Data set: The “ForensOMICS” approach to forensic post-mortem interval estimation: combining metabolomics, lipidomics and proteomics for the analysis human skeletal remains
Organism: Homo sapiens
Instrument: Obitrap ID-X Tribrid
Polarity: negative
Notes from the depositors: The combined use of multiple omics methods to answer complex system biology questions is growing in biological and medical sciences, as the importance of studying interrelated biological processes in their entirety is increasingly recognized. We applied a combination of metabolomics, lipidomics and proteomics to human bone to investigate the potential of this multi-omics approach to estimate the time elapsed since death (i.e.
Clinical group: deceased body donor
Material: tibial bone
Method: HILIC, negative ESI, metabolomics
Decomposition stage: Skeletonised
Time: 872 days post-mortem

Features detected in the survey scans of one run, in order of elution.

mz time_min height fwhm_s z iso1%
512.1758 2.88 5.9e4 14 - -
688.3893 2.88 5.8e4 19 - -
445.3305 2.88 5.5e4 7 - -
661.3988 2.88 5.4e4 13 - -
727.6074 2.88 5.3e4 8 - -
553.3546 2.89 2.6e5 5 1 30
604.4595 2.89 2.5e5 5 1 41
511.3076 2.89 1.7e5 5 - -
547.4824 2.89 1.5e5 13 1 43
685.4494 2.89 1.0e5 11 - -
457.3670 2.89 7.3e4 14 - -
433.3305 2.89 6.6e4 11 - -
428.2784 2.89 6.2e4 5 - -
1104.9700 2.89 5.7e4 5 - -
521.3235 2.90 1.1e5 9 1 46
532.4015 2.90 5.6e4 3 - -
649.3710 2.90 4.9e4 19 - -
1158.5986 2.90 4.7e4 6 - -
388.3050 2.91 1.7e5 5 - -
527.2857 2.91 1.6e5 5 1 38
617.4761 2.91 1.4e5 7 - -
597.3933 2.91 1.0e5 14 - -
367.3202 2.91 9.5e4 15 1 26
660.3981 2.91 8.2e4 18 - -
633.3405 2.91 7.0e4 25 - -
600.3741 2.91 6.6e4 14 - -
763.5736 2.91 6.2e4 12 1 60
467.3181 2.92 2.9e5 7 1 43
683.4497 2.92 2.4e5 13 - -
730.4369 2.92 1.4e5 14 - -
417.3357 2.92 1.4e5 8 1 31
617.5162 2.92 1.2e5 5 1 40
993.5678 2.92 1.2e5 6 1 68
511.1738 2.92 9.4e4 17 - -
710.4686 2.92 9.4e4 13 - -
1131.5801 2.92 9.2e4 8 1 71
669.4931 2.92 8.4e4 6 - -
491.3399 2.92 7.0e4 3 - -
562.4123 2.92 7.0e4 5 - -
370.2945 2.92 6.5e4 6 - -
822.6026 2.92 6.4e4 9 - -
541.3724 2.92 5.6e4 6 - -
642.3764 2.92 5.0e4 17 - -
561.3018 2.92 4.8e4 17 - -
479.3182 2.93 2.7e5 8 - -
643.4408 2.93 1.5e5 23 - -
479.4087 2.93 1.5e5 17 1 35
797.5254 2.93 7.4e4 5 - -
493.4246 2.93 7.0e4 9 - -
411.3457 2.93 4.6e4 6 - -
631.4427 2.94 7.0e4 5 - -
569.4514 2.95 1.3e5 5 1 44
477.3567 2.95 8.9e4 6 1 36
416.2818 2.95 8.9e4 29 1 34
599.4651 2.95 5.1e4 20 - -
811.5752 2.96 4.7e4 4 - -
637.4778 2.97 1.9e5 6 1 49
719.4941 2.97 1.6e5 13 - -
480.3217 2.97 8.1e4 6 - -
573.4977 2.97 7.3e4 17 1 39
630.4751 2.97 6.4e4 14 - -
509.4550 2.97 6.3e4 11 - -
1024.0685 2.97 6.1e4 6 1 45
598.3963 2.97 5.3e4 15 - -
663.4547 2.97 5.2e4 6 1 39
403.2623 2.97 5.2e4 4 - -
1009.5735 2.97 5.0e4 9 - -
674.5010 2.97 4.7e4 6 - -
577.4447 2.98 1.9e5 5 1 42
451.3083 2.98 1.1e5 24 - -
675.3879 2.98 8.8e4 17 - -
576.4280 2.98 8.0e4 7 - -
457.3303 2.98 7.2e4 6 - -
807.4565 2.98 7.1e4 6 1 54
491.3181 3.00 2.5e5 6 1 35
473.3052 3.00 4.7e4 5 - -
555.4400 3.01 6.7e4 20 - -
667.5150 3.01 6.1e4 10 - -
601.3867 3.01 5.6e4 5 1 43
983.5508 3.01 5.3e4 13 1 53
382.2730 3.01 4.7e4 4 - -
672.4532 3.02 9.3e4 6 - -
695.4648 3.02 6.9e4 6 1 51
527.4069 3.02 6.7e4 10 - -
537.3776 3.03 1.7e5 6 1 28
795.4552 3.03 1.3e5 7 1 63
515.4562 3.03 1.2e5 12 - -
673.4487 3.03 8.8e4 7 1 40
621.4823 3.03 8.8e4 8 - -
835.6125 3.03 8.1e4 14 - -
395.3510 3.03 7.3e4 13 - -
602.4443 3.03 6.1e4 11 - -
377.1631 3.03 5.6e4 6 - -
1019.5862 3.03 4.9e4 9 - -
525.4503 3.03 5.3e4 8 - -
433.3667 3.05 1.2e5 19 - -
397.3305 3.05 1.2e5 6 1 32
385.3305 3.05 8.1e4 16 - -
709.4658 3.05 7.5e4 11 - -
465.3564 3.06 7.3e4 9 1 34
